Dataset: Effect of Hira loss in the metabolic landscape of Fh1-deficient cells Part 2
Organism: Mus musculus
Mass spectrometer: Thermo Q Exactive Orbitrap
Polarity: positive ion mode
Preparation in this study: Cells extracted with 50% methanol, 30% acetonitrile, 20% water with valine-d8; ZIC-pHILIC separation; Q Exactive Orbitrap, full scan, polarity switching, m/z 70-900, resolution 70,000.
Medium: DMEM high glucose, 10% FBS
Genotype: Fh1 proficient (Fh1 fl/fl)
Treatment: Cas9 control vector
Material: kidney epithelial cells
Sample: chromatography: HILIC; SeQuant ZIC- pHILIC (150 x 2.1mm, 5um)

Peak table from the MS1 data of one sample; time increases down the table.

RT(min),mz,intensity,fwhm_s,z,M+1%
12.27,116.011,1.8e5,15,-,-
12.27,468.121,1.4e5,9,-,-
12.27,549.622,1.2e5,15,-,-
12.30,136.062,1.3e6,35,-,-
12.30,245.056,1.3e5,10,-,-
12.32,630.320,1.2e5,14,-,-
12.34,324.059,3.8e5,18,-,-
12.34,549.399,2.1e5,23,-,-
12.34,720.078,1.3e5,9,-,-
12.38,618.449,8.4e5,42,-,-
12.40,705.939,1.1e6,53,-,-
12.40,706.511,8.9e5,28,-,-
12.40,276.155,3.4e5,9,-,-
12.40,823.761,3.2e5,20,-,-
12.40,145.049,1.9e5,10,-,-
12.40,260.053,1.7e5,11,-,-
12.40,278.063,1.3e5,20,-,-
12.42,706.368,1.3e6,45,-,-
12.42,706.655,5.7e5,28,-,-
12.42,140.082,1.4e5,24,-,-
12.42,227.064,1.4e5,8,-,-
12.42,187.071,1.2e5,8,-,-
12.44,705.795,6.3e5,35,1,39
12.44,263.052,5.9e5,11,-,-
12.44,618.574,3.8e5,34,-,-
12.44,139.098,2.3e5,20,-,-
12.44,285.034,1.5e5,11,-,-
12.46,109.028,2.8e5,13,-,-
12.46,460.824,2.6e5,23,-,-
12.46,163.098,1.4e5,20,-,-
12.48,438.842,9.0e5,29,-,-
12.48,144.048,4.5e5,23,-,-
12.48,430.862,2.3e5,30,-,-
12.48,618.700,1.9e5,29,-,-
12.48,436.866,1.2e5,23,-,-
12.51,258.662,8.9e5,15,2,28
12.51,122.071,8.1e5,25,-,-
12.51,767.258,1.7e5,13,-,-
12.51,212.124,1.7e5,9,-,-
12.55,617.697,9.7e5,47,-,-
12.55,414.884,4.3e5,33,-,-
12.55,142.948,4.1e5,20,-,-
12.55,260.197,2.7e5,11,-,-
12.55,823.929,2.5e5,35,-,-
12.57,134.045,3.5e5,10,-,-
12.57,549.288,1.9e5,19,3,71
12.57,358.876,1.8e5,27,-,-
12.57,330.073,1.8e5,18,-,-
12.59,283.019,7.3e5,19,-,-
12.59,213.048,4.0e5,8,-,-
12.59,171.005,2.3e5,10,-,-
12.59,549.510,2.0e5,30,-,-
12.59,856.369,1.7e5,14,-,-
12.59,868.139,1.6e5,8,-,-
12.59,824.263,1.4e5,6,-,-
12.59,173.056,1.2e5,8,-,-
12.61,243.026,9.4e5,11,-,-
12.61,273.037,6.9e5,14,-,-
12.61,261.037,6.5e5,9,-,-
12.61,313.029,3.7e5,11,-,-
12.61,219.005,2.3e5,10,-,-
12.61,240.925,1.8e5,19,-,-
12.61,824.095,1.6e5,31,-,-
12.61,237.016,1.5e5,11,-,-
12.61,492.008,1.3e5,14,-,-
12.61,310.113,1.3e5,5,-,-
12.63,831.029,2.9e5,25,-,-
12.63,212.077,1.8e5,23,-,-
12.65,767.103,1.9e5,10,-,-
12.65,639.124,1.5e5,32,-,-
12.65,619.822,1.2e5,20,-,-
12.67,441.111,2.5e5,8,-,-
12.67,746.468,1.6e5,10,-,-
12.70,291.047,1.5e5,10,-,-
12.70,426.990,1.5e5,14,-,-
12.72,291.130,8.7e5,9,1,13
12.72,823.594,3.7e5,35,-,-
12.72,502.986,2.8e5,10,-,-
12.72,621.192,2.2e5,24,-,-
12.72,395.161,1.4e5,57,-,-
12.74,567.062,7.2e5,10,1,18
12.74,809.010,3.1e5,8,-,-
12.74,228.123,2.6e5,131,-,-
12.74,611.026,2.5e5,11,-,-
12.74,212.009,2.2e5,28,-,-
12.74,708.509,1.5e5,9,-,-
12.74,710.506,1.5e5,11,-,-
12.74,826.037,1.5e5,6,-,-
12.74,287.149,1.3e5,38,-,-
12.74,706.941,1.2e5,18,-,-
12.76,589.044,1.3e6,13,1,23
12.76,665.039,6.9e5,10,1,22
12.76,484.276,3.0e5,11,-,-
12.76,687.020,2.1e5,10,-,-
12.76,620.072,1.5e5,31,-,-
12.76,343.211,1.2e5,15,-,-
12.78,752.071,4.0e5,6,1,21
12.78,831.196,3.9e5,4,-,-
12.78,212.077,2.7e5,16,-,-
12.80,205.155,8.3e5,14,-,-
